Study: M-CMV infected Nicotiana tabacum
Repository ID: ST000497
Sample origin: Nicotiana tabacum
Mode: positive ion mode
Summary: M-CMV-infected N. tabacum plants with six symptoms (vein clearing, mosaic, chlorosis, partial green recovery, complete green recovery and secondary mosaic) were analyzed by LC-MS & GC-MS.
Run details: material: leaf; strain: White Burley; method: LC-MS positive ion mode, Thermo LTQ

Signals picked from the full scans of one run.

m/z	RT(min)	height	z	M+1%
391.3	4.64	5.7e4	-	-
388.3	4.64	5.5e4	-	-
462.6	4.64	2.7e4	-	-
387.4	4.64	2.1e4	-	-
373.3	4.64	1.9e4	-	-
147.1	4.64	1.9e4	-	-
393.3	4.64	1.9e4	-	-
563.1	4.64	1.8e4	-	-
327.4	4.64	1.7e4	-	-
725.8	4.64	1.5e4	-	-
145.1	4.64	1.4e4	-	-
885.2	4.65	2.1e4	-	-
326.2	4.65	1.7e4	-	-
880.8	4.65	1.5e4	-	-
261.2	4.66	4.9e4	1	21
278.5	4.66	4.4e4	-	-
320.2	4.66	1.9e4	-	-
821.2	4.66	1.7e4	-	-
520.3	4.66	1.5e4	-	-
839.4	4.66	1.4e4	-	-
538.3	4.66	1.4e4	-	-
692.2	4.67	3.3e4	-	-
257.1	4.67	2.9e4	-	-
442.2	4.67	2.0e4	-	-
697.7	4.67	1.9e4	-	-
447.4	4.67	1.4e4	1	48
646.4	4.67	1.4e4	-	-
814.6	4.67	1.4e4	-	-
337.3	4.67	6.9e4	-	-
269.3	4.67	4.8e4	-	-
313.3	4.67	3.9e4	-	-
316.2	4.67	3.5e4	-	-
431.4	4.67	3.5e4	-	-
105.1	4.67	3.3e4	-	-
338.3	4.67	2.8e4	-	-
335.3	4.67	2.1e4	-	-
857.8	4.67	2.0e4	-	-
270.3	4.67	1.7e4	-	-
644.4	4.67	1.6e4	-	-
399.2	4.67	1.6e4	-	-
526.5	4.67	1.4e4	-	-
645.2	4.67	1.4e4	-	-
777.5	4.67	1.4e4	-	-
329.4	4.68	2.0e4	-	-
809.2	4.68	1.6e4	-	-
794.3	4.69	4.3e4	-	-
875.5	4.69	2.3e4	-	-
648.1	4.69	2.1e4	-	-
471.5	4.69	2.0e4	-	-
631.6	4.69	1.9e4	-	-
363.4	4.70	3.4e4	1	36
626.2	4.70	3.3e4	-	-
466.2	4.70	3.3e4	-	-
523.4	4.70	2.9e4	-	-
436.3	4.70	2.7e4	-	-
734.3	4.70	2.2e4	-	-
739.6	4.70	1.9e4	-	-
903.9	4.70	1.8e4	-	-
518.2	4.70	1.6e4	-	-
833.3	4.70	1.4e4	-	-
677.1	4.70	1.4e4	-	-
390.4	4.70	4.3e4	-	-
118.1	4.70	3.1e4	-	-
174.1	4.70	2.9e4	-	-
358.2	4.70	2.2e4	-	-
129.1	4.70	2.0e4	-	-
789.8	4.70	1.8e4	-	-
412.4	4.70	1.5e4	-	-
389.4	4.71	6.1e4	-	-
235.1	4.71	5.5e4	-	-
479.4	4.71	3.9e4	-	-
236.1	4.71	3.3e4	-	-
794.8	4.71	3.2e4	-	-
474.0	4.71	2.5e4	-	-
191.2	4.71	2.1e4	-	-
194.2	4.71	1.9e4	-	-
107.0	4.71	1.9e4	-	-
878.6	4.72	1.6e4	-	-
223.1	4.73	6.6e4	-	-
239.2	4.73	2.9e4	-	-
722.2	4.73	2.2e4	-	-
157.1	4.73	1.8e4	-	-
727.7	4.73	1.5e4	-	-
234.1	4.73	5.4e4	-	-
339.4	4.73	5.0e4	-	-
365.4	4.73	2.3e4	-	-
934.3	4.73	1.7e4	-	-
139.1	4.73	1.4e4	-	-
385.4	4.73	1.4e4	-	-
813.6	4.74	2.4e4	-	-
173.1	4.74	2.2e4	-	-
316.3	4.74	2.1e4	-	-
317.4	4.74	2.0e4	-	-
688.4	4.74	2.0e4	-	-
539.5	4.74	2.0e4	-	-
545.5	4.74	1.9e4	-	-
812.8	4.74	1.8e4	-	-
215.2	4.74	1.7e4	-	-
998.5	4.74	1.4e4	-	-
287.1	4.75	4.3e4	-	-
